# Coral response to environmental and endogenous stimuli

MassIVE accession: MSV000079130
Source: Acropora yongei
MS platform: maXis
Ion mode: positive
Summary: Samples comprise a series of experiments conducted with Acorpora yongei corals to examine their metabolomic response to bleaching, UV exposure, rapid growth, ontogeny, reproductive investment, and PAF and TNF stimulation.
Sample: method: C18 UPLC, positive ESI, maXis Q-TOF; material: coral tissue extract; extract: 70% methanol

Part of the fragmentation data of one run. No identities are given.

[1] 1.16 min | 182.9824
1. 178.934 -> 14.1
2. 176.985 -> 16.1
3. 174.982 -> 19.0
4. 170.964 -> 13.5
5. 160.943 -> 15.1
6. 154.995 -> 14.3
7. 154.967 -> 14.8
8. 150.038 -> 14.6
9. 146.960 -> 14.3
10. 145.173 -> 12.5
11. 142.984 -> 37.0
12. 140.004 -> 12.8
13. 137.977 -> 17.4
14. 136.000 -> 11.7
15. 134.941 -> 18.0
16. 133.978 -> 100.0
17. 130.973 -> 14.8
18. 124.976 -> 15.6
19. 119.948 -> 13.3
20. 118.963 -> 12.5
21. 118.941 -> 13.3
22. 116.931 -> 17.4
23. 115.969 -> 20.3
24. 106.965 -> 18.5
25. 100.955 -> 13.5
26. 98.956 -> 11.7
27. 97.962 -> 15.4
28. 88.953 -> 41.1

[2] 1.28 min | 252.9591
1. 252.955 -> 19.2
2. 246.945 -> 18.7
3. 243.933 -> 14.7
4. 239.933 -> 14.9
5. 239.921 -> 14.9
6. 237.946 -> 17.5
7. 236.949 -> 100.0
8. 235.950 -> 37.7
9. 234.950 -> 93.1
10. 232.923 -> 13.7
11. 229.118 -> 15.2
12. 218.939 -> 13.7
13. 218.917 -> 19.7
14. 216.939 -> 58.5
15. 214.945 -> 14.9
16. 214.923 -> 27.2
17. 212.943 -> 14.7
18. 211.927 -> 15.4
19. 211.901 -> 14.5
20. 201.930 -> 14.7
21. 200.927 -> 19.4
22. 198.926 -> 34.4
23. 191.916 -> 19.2
24. 186.919 -> 17.8
25. 167.923 -> 15.4
26. 158.930 -> 15.4
27. 111.084 -> 16.3
28. 93.071 -> 13.7

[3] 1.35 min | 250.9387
1. 249.010 -> 22.4
2. 239.934 -> 18.8
3. 236.944 -> 15.5
4. 234.950 -> 100.0
5. 232.929 -> 19.4
6. 230.935 -> 36.8
7. 221.945 -> 17.4
8. 216.938 -> 83.2
9. 215.920 -> 16.8
10. 214.956 -> 18.4
11. 209.944 -> 17.8
12. 205.107 -> 19.1
13. 204.935 -> 18.8
14. 200.956 -> 20.1
15. 200.925 -> 21.4
16. 198.929 -> 84.9
17. 198.085 -> 20.7
18. 194.914 -> 19.7
19. 193.967 -> 15.8
20. 191.938 -> 15.8
21. 181.936 -> 19.4
22. 175.053 -> 16.8
23. 173.946 -> 17.8
24. 173.927 -> 19.4
25. 158.972 -> 16.8
26. 158.926 -> 29.0
27. 135.031 -> 16.1
28. 121.003 -> 18.4

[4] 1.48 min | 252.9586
1. 252.955 -> 34.2
2. 249.937 -> 17.7
3. 242.924 -> 19.2
4. 239.924 -> 19.5
5. 237.935 -> 17.4
6. 236.946 -> 50.4
7. 235.938 -> 24.0
8. 234.950 -> 100.0
9. 232.962 -> 19.5
10. 231.940 -> 21.3
11. 221.936 -> 19.8
12. 217.928 -> 17.7
13. 214.924 -> 17.4
14. 214.865 -> 20.7
15. 200.925 -> 42.3
16. 198.928 -> 64.8
17. 193.959 -> 16.8
18. 192.957 -> 24.3
19. 183.939 -> 16.8
20. 182.906 -> 19.5
21. 178.927 -> 21.6
22. 176.932 -> 16.8
23. 174.981 -> 17.7
24. 174.942 -> 18.9
25. 158.928 -> 31.5
26. 140.917 -> 23.4
27. 133.969 -> 22.2
28. 95.082 -> 19.2

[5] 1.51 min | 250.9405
1. 248.940 -> 36.5
2. 239.937 -> 19.6
3. 235.940 -> 20.6
4. 234.951 -> 64.8
5. 230.929 -> 23.3
6. 229.880 -> 18.6
7. 216.940 -> 100.0
8. 215.946 -> 18.9
9. 212.962 -> 17.6
10. 212.925 -> 35.1
11. 210.971 -> 17.9
12. 204.000 -> 20.3
13. 200.943 -> 39.5
14. 198.931 -> 32.4
15. 196.143 -> 21.6
16. 194.930 -> 21.6
17. 191.935 -> 18.2
18. 191.180 -> 17.6
19. 191.081 -> 18.2
20. 188.974 -> 24.7
21. 184.974 -> 19.9
22. 180.920 -> 17.6
23. 177.934 -> 18.6
24. 177.101 -> 24.0
25. 168.927 -> 27.7
26. 163.911 -> 26.3
27. 163.020 -> 21.6
28. 158.928 -> 29.4

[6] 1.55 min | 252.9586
1. 252.956 -> 33.6
2. 240.937 -> 16.7
3. 236.950 -> 46.5
4. 235.949 -> 32.2
5. 234.952 -> 100.0
6. 227.912 -> 17.8
7. 223.903 -> 26.6
8. 218.941 -> 47.9
9. 216.936 -> 41.5
10. 214.921 -> 15.5
11. 200.924 -> 24.6
12. 198.926 -> 51.2
13. 196.936 -> 15.5
14. 191.944 -> 20.2
15. 181.923 -> 17.8
16. 176.958 -> 16.7
17. 176.942 -> 15.8
18. 169.044 -> 16.7
19. 160.905 -> 16.7
20. 152.926 -> 15.2
21. 144.926 -> 17.2
22. 140.136 -> 22.5
23. 138.921 -> 15.5
24. 134.943 -> 16.4
25. 127.946 -> 19.9
26. 120.090 -> 18.1
27. 113.007 -> 15.2
28. 106.967 -> 17.8

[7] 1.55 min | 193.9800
1. 176.981 -> 100.0
2. 174.973 -> 33.7
3. 172.960 -> 13.9
4. 172.095 -> 12.9
5. 170.930 -> 22.2
6. 168.932 -> 15.2
7. 158.971 -> 91.5
8. 156.971 -> 13.9
9. 151.073 -> 12.7
10. 143.953 -> 12.9
11. 140.980 -> 17.6
12. 140.960 -> 31.2
13. 140.910 -> 13.2
14. 138.965 -> 19.2
15. 138.949 -> 15.0
16. 137.025 -> 14.3
17. 136.941 -> 13.4
18. 135.942 -> 13.6
19. 134.941 -> 24.3
20. 123.964 -> 16.4
21. 122.953 -> 15.2
22. 116.932 -> 14.1
23. 109.958 -> 33.0
24. 107.960 -> 24.5
25. 106.984 -> 17.1
26. 106.023 -> 18.5
27. 100.991 -> 21.7
28. 100.959 -> 13.2

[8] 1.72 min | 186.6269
1. 177.908 -> 14.7
2. 170.964 -> 24.8
3. 168.950 -> 15.2
4. 168.922 -> 15.7
5. 164.939 -> 12.0
6. 158.952 -> 17.7
7. 156.976 -> 13.8
8. 152.954 -> 39.3
9. 142.985 -> 31.2
10. 136.948 -> 17.0
11. 134.974 -> 17.4
12. 134.941 -> 100.0
13. 133.978 -> 34.2
14. 128.956 -> 15.2
15. 126.969 -> 13.0
16. 125.979 -> 18.2
17. 124.973 -> 34.4
18. 119.964 -> 13.0
19. 118.966 -> 38.8
20. 118.917 -> 12.8
21. 117.984 -> 11.8
22. 116.930 -> 35.1
23. 115.970 -> 17.0
24. 110.973 -> 11.8
25. 107.966 -> 17.4
26. 106.963 -> 27.8
27. 97.990 -> 13.8
28. 97.958 -> 17.4

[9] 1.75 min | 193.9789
1. 180.968 -> 11.3
2. 178.993 -> 10.7
3. 177.982 -> 10.7
4. 176.980 -> 100.0
5. 174.973 -> 21.3
6. 172.997 -> 11.3
7. 171.962 -> 10.5
8. 169.961 -> 11.1
9. 167.024 -> 11.3
10. 158.968 -> 36.0
11. 156.127 -> 14.0
12. 154.983 -> 12.8
13. 152.948 -> 11.3
14. 152.019 -> 13.0
15. 147.936 -> 15.5
16. 140.958 -> 22.0
17. 139.960 -> 10.9
18. 138.960 -> 10.0
19. 134.945 -> 12.6
20. 128.988 -> 10.9
21. 122.026 -> 14.9
22. 116.932 -> 10.5
23. 110.977 -> 11.9
24. 109.956 -> 10.7
25. 107.960 -> 20.3
26. 101.953 -> 17.1
27. 100.997 -> 13.2
28. 97.931 -> 10.5

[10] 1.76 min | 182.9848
1. 172.955 -> 17.7
2. 160.898 -> 21.4
3. 145.949 -> 18.4
4. 142.984 -> 43.1
5. 140.898 -> 14.7
6. 138.987 -> 15.7
7. 138.951 -> 20.4
8. 136.974 -> 19.1
9. 134.969 -> 18.4
10. 134.936 -> 15.1
11. 133.980 -> 58.5
12. 128.937 -> 20.1
13. 124.974 -> 100.0
14. 124.958 -> 18.4
15. 116.991 -> 21.1
16. 116.972 -> 19.1
17. 116.929 -> 22.7
18. 115.968 -> 37.1
19. 113.962 -> 22.1
20. 112.950 -> 19.4
21. 106.963 -> 16.1
22. 105.068 -> 16.4
23. 100.956 -> 33.8
24. 100.935 -> 19.4
25. 97.971 -> 20.4
26. 97.956 -> 24.4
27. 88.954 -> 21.7
28. 86.945 -> 18.1

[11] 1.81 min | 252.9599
1. 248.943 -> 21.2
2. 242.921 -> 26.4
3. 239.912 -> 19.5
4. 236.945 -> 80.1
5. 235.942 -> 29.4
6. 234.951 -> 100.0
7. 226.118 -> 19.5
8. 223.927 -> 22.6
9. 221.924 -> 21.9
10. 218.933 -> 63.7
11. 204.939 -> 18.5
12. 203.929 -> 28.8
13. 200.926 -> 32.2
14. 198.929 -> 76.4
15. 196.914 -> 18.8
16. 195.918 -> 21.9
17. 188.928 -> 18.2
18. 187.064 -> 29.8
19. 178.933 -> 33.9
20. 173.930 -> 18.5
21. 162.923 -> 21.9
22. 155.087 -> 17.5
23. 155.015 -> 20.9
24. 153.917 -> 21.9
25. 136.060 -> 25.0
26. 134.943 -> 19.9
27. 131.001 -> 17.8
28. 117.082 -> 18.8

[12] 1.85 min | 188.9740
1. 188.977 -> 11.9
2. 177.910 -> 8.3
3. 176.980 -> 15.9
4. 170.966 -> 11.4
5. 165.983 -> 4.0
6. 152.951 -> 36.4
7. 148.982 -> 14.5
8. 144.948 -> 17.3
9. 138.958 -> 15.0
10. 136.971 -> 15.0
11. 136.929 -> 12.8
12. 135.942 -> 12.6
13. 134.942 -> 100.0
14. 134.094 -> 9.0
15. 132.933 -> 14.5
16. 131.962 -> 10.4
17. 130.964 -> 9.7
18. 128.962 -> 10.0
19. 124.969 -> 9.7
20. 119.015 -> 10.0
21. 118.926 -> 10.4
22. 117.931 -> 12.6
23. 116.936 -> 21.9
24. 106.952 -> 9.0
25. 105.963 -> 10.9
26. 103.955 -> 12.1

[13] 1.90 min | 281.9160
1. 279.919 -> 17.8
2. 272.911 -> 21.1
3. 270.919 -> 17.5
4. 269.919 -> 42.9
5. 265.897 -> 28.1
6. 264.909 -> 21.4
7. 263.905 -> 100.0
8. 262.930 -> 38.9
9. 262.878 -> 18.2
10. 260.898 -> 21.8
11. 259.924 -> 17.8
12. 257.894 -> 19.8
13. 245.884 -> 21.1
14. 239.943 -> 18.5
15. 238.916 -> 18.5
16. 235.906 -> 19.8
17. 232.881 -> 23.8
18. 230.926 -> 19.1
19. 226.907 -> 40.9
20. 225.906 -> 19.1
21. 213.922 -> 20.1
22. 211.909 -> 18.2
23. 187.991 -> 19.8
24. 164.924 -> 17.2
25. 162.979 -> 21.4
26. 151.112 -> 20.1
27. 103.082 -> 20.1
28. 91.055 -> 17.8

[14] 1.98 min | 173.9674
1. 164.966 -> 14.3
2. 157.964 -> 23.9
3. 156.963 -> 71.1
4. 154.983 -> 16.3
5. 154.952 -> 30.7
6. 152.954 -> 14.3
7. 151.987 -> 17.1
8. 149.957 -> 15.3
9. 148.980 -> 14.3
10. 145.949 -> 30.4
11. 142.985 -> 61.8
12. 140.049 -> 19.6
13. 138.953 -> 62.8
14. 135.942 -> 16.3
15. 134.980 -> 18.1
16. 133.980 -> 100.0
17. 124.975 -> 34.9
18. 122.948 -> 15.6
19. 119.937 -> 14.8
20. 116.931 -> 14.3
21. 115.968 -> 46.7
22. 106.963 -> 15.6
23. 105.068 -> 15.6
24. 102.955 -> 14.3
25. 97.958 -> 27.1
26. 96.992 -> 16.3
27. 95.086 -> 19.1
28. 88.951 -> 18.8

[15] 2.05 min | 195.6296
1. 190.993 -> 16.3
2. 188.980 -> 14.2
3. 176.982 -> 100.0
4. 176.935 -> 12.7
5. 174.969 -> 27.0
6. 170.967 -> 16.5
7. 168.962 -> 24.4
8. 166.951 -> 15.5
9. 161.957 -> 17.6
10. 160.973 -> 9.7
11. 158.971 -> 49.1
12. 156.948 -> 12.0
13. 154.987 -> 16.0
14. 152.929 -> 18.3
15. 149.025 -> 13.5
16. 143.950 -> 11.5
17. 142.959 -> 10.2
18. 140.960 -> 28.8
19. 139.003 -> 15.8
20. 138.953 -> 12.5
21. 136.990 -> 16.3
22. 134.943 -> 11.7
23. 130.935 -> 9.4
24. 122.953 -> 25.4
25. 120.951 -> 14.2
26. 108.961 -> 9.7
27. 106.877 -> 11.5
28. 101.956 -> 19.3

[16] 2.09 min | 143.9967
1. 135.932 -> 12.8
2. 134.944 -> 28.9
3. 134.092 -> 12.1
4. 133.980 -> 100.0
5. 124.973 -> 16.3
6. 120.938 -> 9.2
7. 116.966 -> 11.4
8. 116.929 -> 12.3
9. 115.967 -> 11.6
10. 114.955 -> 10.3
11. 111.966 -> 10.7
12. 106.963 -> 14.8
13. 104.945 -> 13.0
14. 97.961 -> 14.3
15. 88.949 -> 11.4

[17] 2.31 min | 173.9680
1. 166.962 -> 14.7
2. 163.959 -> 15.8
3. 158.965 -> 20.6
4. 157.960 -> 19.0
5. 156.963 -> 87.8
6. 154.956 -> 14.5
7. 152.955 -> 24.4
8. 143.983 -> 16.3
9. 142.985 -> 63.8
10. 139.950 -> 24.2
11. 138.952 -> 100.0
12. 134.980 -> 43.0
13. 134.943 -> 30.8
14. 133.979 -> 92.1
15. 128.049 -> 14.7
16. 127.941 -> 14.9
17. 125.977 -> 14.9
18. 124.975 -> 57.0
19. 120.953 -> 21.0
20. 118.926 -> 19.0
21. 117.964 -> 17.4
22. 115.968 -> 39.4
23. 107.962 -> 15.2
24. 106.963 -> 49.8
25. 98.977 -> 16.3
26. 97.992 -> 15.2
27. 97.957 -> 31.7
28. 89.953 -> 14.7

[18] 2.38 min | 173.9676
1. 170.966 -> 11.2
2. 163.959 -> 11.6
3. 157.960 -> 10.5
4. 156.962 -> 100.0
5. 156.938 -> 10.7
6. 152.952 -> 18.5
7. 151.992 -> 13.5
8. 145.961 -> 14.2
9. 143.984 -> 15.2
10. 142.985 -> 58.3
11. 142.158 -> 11.4
12. 138.952 -> 44.4
13. 136.948 -> 14.8
14. 134.978 -> 20.4
15. 134.940 -> 25.7
16. 133.980 -> 32.0
17. 133.008 -> 11.8
18. 132.958 -> 12.9
19. 132.076 -> 10.9
20. 124.972 -> 36.3
21. 118.945 -> 10.7
22. 118.046 -> 13.7
23. 116.948 -> 11.2
24. 115.967 -> 14.6
25. 113.942 -> 11.8
26. 106.965 -> 23.0
27. 98.954 -> 11.6
28. 88.953 -> 10.5

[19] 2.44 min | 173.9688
1. 164.963 -> 31.3
2. 163.962 -> 26.9
3. 158.927 -> 21.8
4. 156.962 -> 93.1
5. 154.957 -> 42.6
6. 152.958 -> 54.5
7. 144.964 -> 21.1
8. 143.984 -> 25.5
9. 142.985 -> 47.6
10. 141.973 -> 21.5
11. 140.974 -> 23.3
12. 138.951 -> 100.0
13. 136.967 -> 24.4
14. 135.944 -> 23.3
15. 134.975 -> 24.0
16. 134.941 -> 38.2
17. 133.980 -> 99.3
18. 126.935 -> 22.5
19. 124.972 -> 91.3
20. 120.951 -> 23.6
21. 116.974 -> 25.1
22. 115.968 -> 51.3
23. 111.960 -> 26.5
24. 106.965 -> 49.5
25. 98.960 -> 23.3
26. 97.959 -> 25.5
27. 93.008 -> 24.4
28. 88.953 -> 30.9

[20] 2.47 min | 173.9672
1. 167.957 -> 12.4
2. 163.962 -> 20.0
3. 162.954 -> 10.3
4. 158.957 -> 9.9
5. 156.965 -> 100.0
6. 155.936 -> 11.9
7. 154.990 -> 11.9
8. 146.921 -> 9.9
9. 142.984 -> 46.8
10. 140.956 -> 15.1
11. 139.844 -> 9.9
12. 138.951 -> 28.0
13. 136.929 -> 10.6
14. 133.980 -> 76.1
15. 127.941 -> 20.4
16. 125.970 -> 22.7
17. 124.973 -> 47.3
18. 122.949 -> 13.1
19. 118.932 -> 11.3
20. 117.930 -> 9.4
21. 116.930 -> 18.3
22. 115.970 -> 24.1
23. 107.960 -> 10.6
24. 106.963 -> 20.6
25. 98.958 -> 20.9
26. 97.958 -> 13.5
27. 88.965 -> 12.4
28. 69.103 -> 9.6

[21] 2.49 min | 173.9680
1. 173.967 -> 21.7
2. 170.966 -> 20.6
3. 163.961 -> 61.9
4. 157.959 -> 22.1
5. 156.962 -> 100.0
6. 153.944 -> 21.7
7. 152.953 -> 25.3
8. 145.951 -> 20.6
9. 143.981 -> 27.1
10. 142.986 -> 78.3
11. 141.971 -> 30.2
12. 140.955 -> 18.9
13. 138.953 -> 79.7
14. 136.942 -> 21.4
15. 134.979 -> 64.4
16. 133.981 -> 76.2
17. 133.004 -> 19.9
18. 130.967 -> 22.4
19. 130.016 -> 18.9
20. 124.975 -> 63.3
21. 122.951 -> 19.9
22. 117.930 -> 39.5
23. 115.967 -> 70.8
24. 108.965 -> 18.5
25. 106.963 -> 37.4
26. 97.958 -> 23.1
27. 90.950 -> 19.2
28. 89.949 -> 19.2

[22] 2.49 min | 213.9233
1. 200.950 -> 23.2
2. 191.938 -> 22.1
3. 189.972 -> 18.7
4. 184.958 -> 28.7
5. 176.935 -> 20.8
6. 173.967 -> 20.8
7. 172.965 -> 44.3
8. 169.015 -> 25.6
9. 162.916 -> 18.3
10. 160.915 -> 21.8
11. 158.930 -> 26.0
12. 152.954 -> 34.3
13. 146.948 -> 22.8
14. 142.986 -> 82.4
15. 140.028 -> 21.4
16. 136.953 -> 18.3
17. 134.979 -> 21.8
18. 134.944 -> 18.0
19. 133.980 -> 100.0
20. 124.974 -> 80.3
21. 122.975 -> 20.8
22. 122.955 -> 19.4
23. 116.970 -> 23.2
24. 115.972 -> 20.8
25. 106.963 -> 23.9
26. 97.956 -> 24.9
27. 89.949 -> 25.6
28. 88.951 -> 19.7

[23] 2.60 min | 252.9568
1. 252.954 -> 24.0
2. 236.951 -> 49.7
3. 235.961 -> 25.6
4. 234.947 -> 100.0
5. 232.923 -> 15.2
6. 221.927 -> 24.0
7. 218.887 -> 17.1
8. 216.939 -> 63.0
9. 199.933 -> 23.7
10. 198.921 -> 15.2
11. 193.911 -> 18.4
12. 186.936 -> 15.2
13. 184.917 -> 22.5
14. 180.925 -> 22.5
15. 179.931 -> 15.5
16. 176.899 -> 16.5
17. 171.954 -> 16.1
18. 169.928 -> 19.3
19. 168.930 -> 16.1
20. 165.927 -> 18.7
21. 163.959 -> 17.4
22. 160.950 -> 19.0
23. 158.930 -> 43.7
24. 155.039 -> 17.4
25. 146.914 -> 17.4
26. 140.915 -> 18.7
27. 136.939 -> 20.9
28. 100.939 -> 16.5

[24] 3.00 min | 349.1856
1. 349.184 -> 100.0
2. 331.396 -> 23.0
3. 310.909 -> 23.0
4. 308.900 -> 15.5
5. 305.988 -> 19.3
6. 298.893 -> 18.9
7. 297.892 -> 17.9
8. 288.893 -> 17.6
9. 288.098 -> 16.2
10. 285.904 -> 20.6
11. 278.940 -> 16.9
12. 273.855 -> 19.9
13. 272.888 -> 18.6
14. 271.023 -> 24.3
15. 269.924 -> 23.6
16. 265.116 -> 17.6
17. 260.907 -> 14.9
18. 254.013 -> 18.6
19. 250.901 -> 18.2
20. 242.905 -> 17.9
21. 238.939 -> 23.0
22. 236.870 -> 17.2
23. 220.938 -> 20.9
24. 216.924 -> 18.9
25. 206.895 -> 16.9
26. 155.057 -> 17.9
27. 152.950 -> 20.3
28. 145.027 -> 15.5

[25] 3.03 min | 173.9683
1. 163.964 -> 16.5
2. 158.970 -> 13.6
3. 156.963 -> 46.5
4. 148.984 -> 15.7
5. 146.975 -> 14.1
6. 145.953 -> 16.0
7. 142.985 -> 33.0
8. 142.966 -> 19.2
9. 141.959 -> 11.4
10. 140.956 -> 17.6
11. 138.954 -> 100.0
12. 137.072 -> 14.6
13. 136.946 -> 38.6
14. 134.973 -> 17.0
15. 133.979 -> 80.6
16. 133.953 -> 18.6
17. 127.939 -> 15.2
18. 127.022 -> 15.4
19. 124.973 -> 42.3
20. 120.949 -> 14.1
21. 118.939 -> 12.8
22. 118.917 -> 13.6
23. 115.967 -> 32.2
24. 113.941 -> 11.4
25. 108.961 -> 12.2
26. 106.965 -> 12.0
27. 97.956 -> 12.8
28. 88.953 -> 17.3

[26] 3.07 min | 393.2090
1. 393.208 -> 100.0
2. 390.886 -> 15.2
3. 374.917 -> 10.9
4. 374.851 -> 9.2
5. 363.236 -> 9.2
6. 353.004 -> 9.9
7. 352.866 -> 21.5
8. 349.877 -> 9.7
9. 329.107 -> 11.8
10. 328.926 -> 9.0
11. 316.857 -> 9.2
12. 315.184 -> 9.7
13. 313.043 -> 12.7
14. 311.839 -> 9.9
15. 310.923 -> 9.9
16. 307.162 -> 9.2
17. 307.137 -> 9.2
18. 303.829 -> 9.2
19. 296.893 -> 9.9
20. 293.876 -> 11.3
21. 271.872 -> 11.5
22. 268.947 -> 10.2
23. 258.898 -> 9.5
24. 235.023 -> 9.3
25. 186.931 -> 11.6
26. 150.023 -> 9.2
27. 149.025 -> 21.2
28. 146.994 -> 9.2

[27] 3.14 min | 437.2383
1. 437.239 -> 100.0
2. 385.917 -> 9.8
3. 366.868 -> 9.3
4. 362.861 -> 17.1
5. 359.374 -> 12.2
6. 358.824 -> 14.2
7. 356.291 -> 12.2
8. 351.857 -> 15.4
9. 350.865 -> 8.7
10. 349.226 -> 10.4
11. 346.884 -> 12.6
12. 341.872 -> 11.2
13. 340.655 -> 11.8
14. 337.927 -> 14.6
15. 330.400 -> 9.4
16. 316.939 -> 9.6
17. 316.156 -> 8.9
18. 302.191 -> 8.5
19. 296.890 -> 8.7
20. 286.988 -> 10.4
21. 279.882 -> 14.4
22. 215.125 -> 11.6
23. 187.029 -> 11.4
24. 184.155 -> 10.4
25. 183.095 -> 13.0
26. 156.087 -> 12.2
27. 134.941 -> 10.0
28. 132.078 -> 9.3

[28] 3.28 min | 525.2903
1. 525.288 -> 100.0
2. 520.511 -> 11.0
3. 515.294 -> 10.5
4. 511.128 -> 15.7
5. 505.814 -> 10.8
6. 460.011 -> 12.5
7. 454.890 -> 13.1
8. 446.878 -> 15.7
9. 444.924 -> 15.7
10. 443.799 -> 11.3
11. 433.106 -> 11.6
12. 428.979 -> 18.0
13. 427.772 -> 12.2
14. 424.830 -> 22.4
15. 419.942 -> 14.0
16. 413.264 -> 14.5
17. 411.805 -> 10.5
18. 394.847 -> 12.2
19. 380.230 -> 10.8
20. 374.886 -> 18.0
21. 348.936 -> 10.5
22. 348.736 -> 20.3
23. 343.150 -> 14.5
24. 334.890 -> 15.4
25. 322.883 -> 11.3
26. 320.011 -> 15.4
27. 197.923 -> 17.2
28. 134.082 -> 19.2

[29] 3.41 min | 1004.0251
1. 947.014 -> 14.6
2. 946.010 -> 8.6
3. 945.014 -> 25.9
4. 944.908 -> 9.0
5. 944.700 -> 11.3
6. 943.993 -> 100.0
7. 904.736 -> 14.0
8. 880.624 -> 20.6
9. 836.680 -> 14.0
10. 835.616 -> 13.6
11. 733.280 -> 22.9
12. 498.270 -> 14.6
13. 396.197 -> 11.0
14. 347.088 -> 18.9
15. 224.920 -> 7.3

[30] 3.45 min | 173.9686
1. 172.121 -> 22.4
2. 172.095 -> 15.8
3. 158.970 -> 14.8
4. 157.961 -> 31.5
5. 156.963 -> 100.0
6. 153.951 -> 14.2
7. 148.950 -> 18.6
8. 145.953 -> 20.8
9. 142.985 -> 43.2
10. 142.923 -> 16.4
11. 140.961 -> 40.7
12. 138.953 -> 90.2
13. 135.955 -> 14.2
14. 134.977 -> 25.2
15. 133.978 -> 94.6
16. 129.020 -> 18.9
17. 125.973 -> 18.6
18. 125.021 -> 16.7
19. 124.976 -> 47.3
20. 120.941 -> 17.0
21. 115.968 -> 42.6
22. 113.938 -> 16.7
23. 106.965 -> 36.3
24. 101.932 -> 25.2
25. 97.994 -> 15.8
26. 90.901 -> 14.5
27. 88.951 -> 18.6
28. 87.937 -> 20.5
